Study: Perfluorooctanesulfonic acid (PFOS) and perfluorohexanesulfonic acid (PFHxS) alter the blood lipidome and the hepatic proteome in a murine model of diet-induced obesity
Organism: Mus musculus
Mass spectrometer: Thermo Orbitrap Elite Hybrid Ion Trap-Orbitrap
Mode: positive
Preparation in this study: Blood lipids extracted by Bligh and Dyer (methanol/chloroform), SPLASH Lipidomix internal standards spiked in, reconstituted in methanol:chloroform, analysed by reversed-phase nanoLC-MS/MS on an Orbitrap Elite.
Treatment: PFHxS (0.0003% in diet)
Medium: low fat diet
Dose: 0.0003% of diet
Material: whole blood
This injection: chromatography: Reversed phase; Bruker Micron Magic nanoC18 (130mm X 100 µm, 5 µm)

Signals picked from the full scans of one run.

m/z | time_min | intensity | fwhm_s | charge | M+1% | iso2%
368.241 | 32.82 | 8.1e2 | 8 | - | - | -
648.380 | 32.82 | 7.6e2 | 18 | - | - | -
441.209 | 32.85 | 5.2e3 | 14 | 1 | 24 | -
401.217 | 32.85 | 1.4e3 | 14 | - | - | -
387.237 | 32.85 | 6.1e2 | 11 | - | - | -
762.485 | 32.89 | 8.8e2 | 14 | - | - | -
580.320 | 32.89 | 8.6e2 | 14 | - | - | -
727.446 | 32.89 | 6.8e2 | 17 | - | - | -
539.162 | 32.95 | 2.3e3 | 147 | - | - | -
731.940 | 32.95 | 1.3e3 | 16 | - | - | -
710.429 | 32.95 | 1.0e3 | 18 | - | - | -
635.154 | 32.95 | 9.1e2 | 26 | - | - | -
692.407 | 32.95 | 8.6e2 | 27 | - | - | -
452.870 | 32.95 | 8.6e2 | 28 | - | - | -
723.929 | 32.95 | 7.6e2 | 18 | - | - | -
679.411 | 32.95 | 6.8e2 | 16 | - | - | -
489.246 | 32.95 | 6.5e2 | 17 | - | - | -
741.195 | 33.00 | 1.7e3 | 27 | 1 | 53 | -
701.414 | 33.00 | 9.4e2 | 26 | 2 | 78 | -
655.382 | 33.00 | 8.5e2 | 22 | - | - | -
745.440 | 33.00 | 7.4e2 | 29 | - | - | -
721.422 | 33.00 | 7.1e2 | 22 | - | - | -
440.088 | 33.02 | 2.3e3 | 11 | - | - | -
759.222 | 33.02 | 1.3e3 | 74 | - | - | -
426.177 | 33.02 | 1.3e3 | 8 | - | - | -
462.070 | 33.02 | 1.3e3 | 11 | - | - | -
354.233 | 33.02 | 8.2e2 | 17 | - | - | -
507.084 | 33.02 | 8.1e2 | 15 | - | - | -
417.246 | 33.02 | 7.8e2 | 27 | - | - | -
661.392 | 33.02 | 7.5e2 | 9 | - | - | -
691.418 | 33.02 | 7.2e2 | 16 | - | - | -
613.341 | 33.02 | 7.1e2 | 13 | - | - | -
664.198 | 33.06 | 3.1e3 | 11 | 1 | 45 | -
380.241 | 33.06 | 8.5e2 | 14 | - | - | -
725.468 | 33.06 | 6.9e2 | 7 | - | - | -
736.432 | 33.08 | 9.9e2 | 21 | - | - | -
699.409 | 33.08 | 9.2e2 | 11 | - | - | -
451.303 | 33.08 | 8.7e2 | 22 | - | - | -
741.388 | 33.08 | 8.3e2 | 19 | - | - | -
591.359 | 33.08 | 7.7e2 | 22 | - | - | -
763.432 | 33.08 | 7.5e2 | 11 | - | - | -
467.225 | 33.08 | 7.3e2 | 29 | - | - | -
547.324 | 33.08 | 7.1e2 | 24 | - | - | -
753.953 | 33.08 | 6.4e2 | 22 | - | - | -
577.126 | 33.11 | 6.4e3 | 118 | 1 | 44 | 31
427.230 | 33.11 | 3.2e3 | 16 | - | - | -
689.158 | 33.11 | 1.4e3 | 20 | - | - | -
596.155 | 33.11 | 1.2e3 | 72 | - | - | -
581.102 | 33.11 | 1.2e3 | 62 | - | - | -
675.380 | 33.11 | 1.1e3 | 36 | - | - | -
719.406 | 33.11 | 1.1e3 | 24 | - | - | -
405.224 | 33.11 | 1.0e3 | 16 | - | - | -
658.413 | 33.11 | 9.5e2 | 28 | - | - | -
544.405 | 33.11 | 9.0e2 | 28 | - | - | -
702.941 | 33.11 | 8.7e2 | 40 | - | - | -
382.044 | 33.11 | 6.3e2 | 31 | - | - | -
684.202 | 33.13 | 8.3e3 | 65 | 1 | 56 | 35
615.139 | 33.13 | 3.2e3 | 91 | 1 | 47 | -
758.221 | 33.13 | 2.1e3 | 31 | - | - | -
668.176 | 33.13 | 1.7e3 | 103 | - | - | -
651.145 | 33.13 | 1.6e3 | 78 | - | - | -
564.074 | 33.13 | 1.6e3 | 89 | - | - | -
652.145 | 33.13 | 1.2e3 | 43 | - | - | -
760.220 | 33.13 | 1.1e3 | 62 | - | - | -
541.120 | 33.21 | 9.0e3 | 135 | - | - | -
549.361 | 33.21 | 2.7e3 | 28 | - | - | -
557.308 | 33.21 | 1.2e3 | 32 | - | - | -
521.330 | 33.21 | 1.0e3 | 35 | - | - | -
601.087 | 33.21 | 9.3e2 | 68 | - | - | -
635.385 | 33.21 | 6.7e2 | 26 | - | - | -
427.267 | 33.28 | 3.7e3 | 16 | - | - | -
523.113 | 33.28 | 3.6e3 | 68 | 1 | 30 | -
478.208 | 33.28 | 2.3e3 | 29 | - | - | -
399.199 | 33.28 | 1.7e3 | 20 | - | - | -
703.260 | 33.28 | 1.5e3 | 27 | - | - | -
451.267 | 33.28 | 9.9e2 | 36 | - | - | -
540.160 | 33.28 | 9.3e2 | 85 | - | - | -
523.133 | 33.28 | 8.1e2 | 78 | - | - | -
615.371 | 33.28 | 7.1e2 | 22 | - | - | -
594.340 | 33.33 | 2.3e3 | 32 | 1 | 52 | -
561.338 | 33.33 | 1.9e3 | 137 | - | - | -
577.333 | 33.33 | 1.8e3 | 112 | - | - | -
514.358 | 33.33 | 1.5e3 | 24 | - | - | -
592.324 | 33.33 | 1.4e3 | 56 | - | - | -
574.313 | 33.33 | 1.0e3 | 38 | - | - | -
874.573 | 33.33 | 1.0e3 | 40 | - | - | -
467.262 | 33.33 | 9.7e2 | 34 | - | - | -
636.400 | 33.33 | 8.9e2 | 37 | - | - | -
509.272 | 33.33 | 8.7e2 | 41 | - | - | -
563.340 | 33.33 | 7.2e2 | 31 | - | - | -
380.200 | 33.36 | 6.1e3 | 14 | 1 | 25 | -
402.182 | 33.36 | 1.8e3 | 9 | - | - | -
593.328 | 33.36 | 1.7e3 | 78 | - | - | -
575.318 | 33.36 | 1.5e3 | 102 | - | - | -
593.386 | 33.36 | 1.3e3 | 18 | - | - | -
431.092 | 33.36 | 1.2e3 | 58 | - | - | -
724.452 | 33.36 | 1.2e3 | 40 | - | - | -
414.236 | 33.36 | 1.1e3 | 9 | - | - | -
697.361 | 33.36 | 9.9e2 | 47 | - | - | -
547.357 | 33.36 | 8.2e2 | 28 | - | - | -
658.915 | 33.36 | 7.4e2 | 18 | - | - | -
609.309 | 33.36 | 7.3e2 | 51 | - | - | -
511.215 | 33.36 | 6.5e2 | 18 | - | - | -
401.214 | 33.41 | 4.3e3 | 13 | - | - | -
543.117 | 33.41 | 2.7e3 | 115 | - | - | -
491.261 | 33.41 | 1.8e3 | 110 | - | - | -
414.080 | 33.41 | 1.6e3 | 50 | - | - | -
680.426 | 33.41 | 1.2e3 | 54 | 2 | 83 | -
540.308 | 33.41 | 1.1e3 | 40 | - | - | -
535.324 | 33.41 | 1.1e3 | 76 | - | - | -
391.284 | 33.41 | 1.0e3 | 41 | - | - | -
522.355 | 33.41 | 9.1e2 | 37 | - | - | -
543.100 | 33.41 | 8.8e2 | 29 | - | - | -
582.317 | 33.41 | 7.3e2 | 27 | - | - | -
519.313 | 33.43 | 7.2e3 | 28 | 1 | 25 | 15
542.120 | 33.43 | 3.5e3 | 137 | - | - | -
470.098 | 33.43 | 2.4e3 | 73 | - | - | -
558.317 | 33.43 | 2.2e3 | 154 | - | - | -
441.071 | 33.43 | 2.1e3 | 71 | - | - | -
479.298 | 33.43 | 1.7e3 | 37 | - | - | -
367.992 | 33.43 | 1.6e3 | 182 | - | - | -
433.082 | 33.43 | 1.4e3 | 83 | - | - | -
459.256 | 33.43 | 1.3e3 | 9 | - | - | -
525.267 | 33.43 | 1.1e3 | 51 | - | - | -
491.067 | 33.43 | 9.9e2 | 16 | - | - | -
478.286 | 33.43 | 9.7e2 | 41 | - | - | -
507.101 | 33.43 | 8.6e2 | 60 | - | - | -
544.339 | 33.43 | 8.1e2 | 31 | - | - | -
393.087 | 33.48 | 3.9e3 | 42 | - | - | -
383.204 | 33.48 | 3.1e3 | 66 | - | - | -
559.322 | 33.48 | 1.9e3 | 105 | - | - | -
519.234 | 33.48 | 1.5e3 | 15 | - | - | -
449.149 | 33.48 | 1.3e3 | 35 | - | - | -
710.952 | 33.48 | 1.2e3 | 41 | - | - | -
688.939 | 33.48 | 1.0e3 | 49 | - | - | -
471.130 | 33.51 | 3.1e3 | 42 | - | - | -
373.220 | 33.51 | 2.8e3 | 89 | - | - | -
475.287 | 33.51 | 2.4e3 | 32 | - | - | -
548.339 | 33.51 | 2.4e3 | 14 | - | - | -
442.301 | 33.51 | 1.9e3 | 86 | - | - | -
447.235 | 33.51 | 1.6e3 | 118 | - | - | -
415.273 | 33.51 | 1.2e3 | 32 | - | - | -
387.097 | 33.51 | 1.2e3 | 37 | - | - | -
429.245 | 33.51 | 1.2e3 | 20 | - | - | -
477.246 | 33.51 | 1.0e3 | 45 | - | - | -
567.048 | 33.51 | 1.0e3 | 14 | - | - | -
650.438 | 33.51 | 9.8e2 | 57 | - | - | -
419.240 | 33.53 | 6.0e3 | 83 | 1 | 26 | -
409.115 | 33.53 | 2.0e3 | 47 | - | - | -
361.032 | 33.53 | 1.7e3 | 71 | - | - | -
365.106 | 33.53 | 1.4e3 | 114 | - | - | -
808.569 | 33.53 | 1.2e3 | 62 | - | - | -
544.118 | 33.53 | 1.1e3 | 61 | - | - | -
533.308 | 33.53 | 1.1e3 | 38 | - | - | -
489.245 | 33.53 | 1.1e3 | 72 | - | - | -
417.188 | 33.53 | 9.7e2 | 14 | - | - | -
531.293 | 33.53 | 7.7e2 | 23 | - | - | -
357.203 | 33.57 | 8.4e3 | 63 | 1 | 23 | -
498.363 | 33.57 | 3.1e3 | 22 | - | - | -
385.220 | 33.57 | 1.6e3 | 80 | - | - | -
501.281 | 33.57 | 1.6e3 | 153 | - | - | -
449.214 | 33.57 | 1.1e3 | 45 | - | - | -
459.235 | 33.57 | 1.1e3 | 39 | - | - | -
535.287 | 33.57 | 9.6e2 | 59 | - | - | -
441.297 | 33.62 | 7.6e3 | 61 | - | - | -
351.178 | 33.62 | 5.2e3 | 109 | - | - | -
430.888 | 33.62 | 4.4e3 | 23 | - | - | -
469.328 | 33.62 | 3.1e3 | 56 | 1 | 33 | -
405.225 | 33.62 | 2.7e3 | 38 | - | - | -
421.328 | 33.62 | 2.3e3 | 61 | - | - | -
473.250 | 33.62 | 1.9e3 | 102 | - | - | -
426.306 | 33.62 | 1.7e3 | 11 | - | - | -
409.280 | 33.62 | 1.2e3 | 10 | - | - | -
519.292 | 33.62 | 1.2e3 | 86 | - | - | -
481.277 | 33.62 | 9.7e2 | 20 | - | - | -
413.096 | 33.67 | 8.1e3 | 56 | - | - | -
399.021 | 33.67 | 5.6e3 | 61 | 1 | 20 | -
401.036 | 33.67 | 3.8e3 | 33 | - | - | -
623.396 | 33.67 | 3.7e3 | 47 | 1 | 39 | -
407.204 | 33.67 | 2.9e3 | 101 | - | - | -
358.071 | 33.67 | 2.7e3 | 45 | - | - | -
369.225 | 33.67 | 2.6e3 | 61 | - | - | -
397.183 | 33.67 | 2.4e3 | 39 | - | - | -
479.261 | 33.67 | 1.5e3 | 140 | - | - | -
363.141 | 33.67 | 1.4e3 | 52 | - | - | -
608.355 | 33.67 | 1.3e3 | 59 | - | - | -
350.987 | 33.67 | 1.2e3 | 47 | - | - | -
479.225 | 33.67 | 8.0e2 | 20 | - | - | -
445.240 | 33.74 | 5.4e3 | 24 | - | - | -
362.024 | 33.74 | 3.4e3 | 73 | - | - | -
503.133 | 33.74 | 3.0e3 | 25 | 1 | 37 | -
365.229 | 33.74 | 2.5e3 | 153 | - | - | -
618.441 | 33.74 | 2.1e3 | 43 | - | - | -
365.157 | 33.74 | 1.8e3 | 93 | - | - | -
373.140 | 33.74 | 1.2e3 | 41 | - | - | -
423.141 | 33.74 | 9.2e2 | 14 | - | - | -
350.166 | 33.74 | 8.3e2 | 22 | - | - | -
383.240 | 33.79 | 5.9e3 | 13 | - | - | -
363.178 | 33.79 | 4.8e3 | 57 | 1 | 20 | -
415.087 | 33.79 | 4.5e3 | 101 | - | - | -
